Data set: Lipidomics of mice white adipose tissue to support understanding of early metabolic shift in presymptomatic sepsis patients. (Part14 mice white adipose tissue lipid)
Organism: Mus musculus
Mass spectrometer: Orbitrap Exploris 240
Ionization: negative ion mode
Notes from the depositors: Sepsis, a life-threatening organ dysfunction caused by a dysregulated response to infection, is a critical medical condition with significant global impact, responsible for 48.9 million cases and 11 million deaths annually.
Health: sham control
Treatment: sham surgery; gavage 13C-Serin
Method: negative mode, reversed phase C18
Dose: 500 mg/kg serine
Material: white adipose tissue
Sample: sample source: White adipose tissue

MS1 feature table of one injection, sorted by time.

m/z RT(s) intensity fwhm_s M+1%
977.230 485 1.5e6 8 91
812.581 485 4.2e5 8 46
1063.227 485 2.5e5 6 99
954.128 485 6.3e5 10 88
993.201 485 2.2e5 10 -
1071.179 485 2.1e5 9 -
556.494 485 1.9e5 4 -
579.070 486 9.4e5 8 50
298.047 486 8.3e5 8 -
836.581 486 5.1e5 8 -
1007.152 486 4.8e5 7 76
995.124 486 4.5e5 6 93
976.233 486 4.4e5 8 -
671.119 486 3.9e5 6 -
1066.207 486 3.1e5 14 -
999.121 486 2.8e5 6 -
317.072 486 2.6e5 9 -
203.087 487 9.1e5 15 -
741.160 487 6.6e5 10 74
952.335 487 5.9e5 6 79
938.534 487 5.2e5 11 -
952.107 487 5.2e5 9 -
508.122 487 4.8e5 8 -
730.178 487 2.7e5 13 -
1068.492 487 2.2e5 12 -
731.176 487 2.1e5 17 -
670.121 487 5.6e5 7 -
299.043 487 4.9e5 8 -
1000.504 487 4.7e5 10 65
203.074 487 3.5e5 13 -
794.530 487 3.4e5 11 -
820.553 487 2.6e5 10 -
860.518 487 2.5e5 11 -
953.130 488 7.9e5 13 -
669.118 488 6.7e5 8 -
1101.132 488 6.3e5 15 91
1005.153 488 5.1e5 6 84
1027.195 488 3.7e5 12 49
509.119 488 3.4e5 8 -
998.123 488 2.8e5 8 -
922.492 488 2.4e5 8 -
995.197 488 2.4e5 12 73
932.517 488 1.4e6 10 52
871.551 488 1.2e6 10 -
507.121 488 1.1e6 9 -
948.494 488 1.9e5 7 68
696.497 489 1.1e6 12 45
806.572 489 3.7e5 9 -
854.522 489 3.6e5 10 60
1104.132 489 3.2e5 13 -
1007.535 489 2.7e5 11 -
886.521 489 2.4e5 12 61
939.539 489 2.3e5 13 -
1100.132 490 8.0e5 14 -
464.114 490 2.2e5 10 -
1048.161 490 6.1e5 12 93
819.549 490 3.5e5 11 -
976.132 490 2.3e5 8 86
1067.205 490 2.0e5 12 -
954.505 490 1.9e5 8 -
840.575 491 1.1e6 10 56
872.553 491 4.1e5 11 -
1062.476 491 3.2e5 12 -
832.511 491 3.0e5 10 61
978.130 491 3.0e5 6 -
1064.205 491 2.6e5 7 -
916.540 491 2.4e5 8 -
934.524 491 2.3e5 10 -
792.530 492 7.5e5 8 63
653.086 492 6.7e5 8 -
1038.128 492 4.0e5 5 90
993.487 492 2.7e5 10 84
938.183 492 2.7e5 10 -
745.208 492 4.1e5 7 -
201.071 492 2.6e5 14 -
828.535 492 2.0e5 10 -
1143.180 492 2.0e5 14 -
842.582 493 2.6e5 8 -
911.566 493 2.3e5 7 -
927.562 493 2.1e5 8 -
903.154 494 6.7e5 8 83
671.098 494 6.0e5 7 67
654.086 494 5.1e5 8 -
655.088 494 4.2e5 6 37
861.183 494 3.2e5 8 62
796.598 494 3.1e5 10 -
859.185 494 2.9e5 8 68
736.550 494 1.5e6 10 48
818.177 494 1.3e6 8 49
887.567 494 7.8e5 8 49
896.187 494 5.6e5 8 80
745.067 494 4.6e5 6 -
865.592 494 4.1e5 8 43
922.076 495 5.6e5 8 83
898.185 496 4.1e5 8 52
879.193 497 1.0e6 8 77
1055.044 497 3.1e5 7 94
814.558 497 2.6e5 9 49
598.505 498 3.5e5 14 55
1147.094 498 3.0e5 8 61
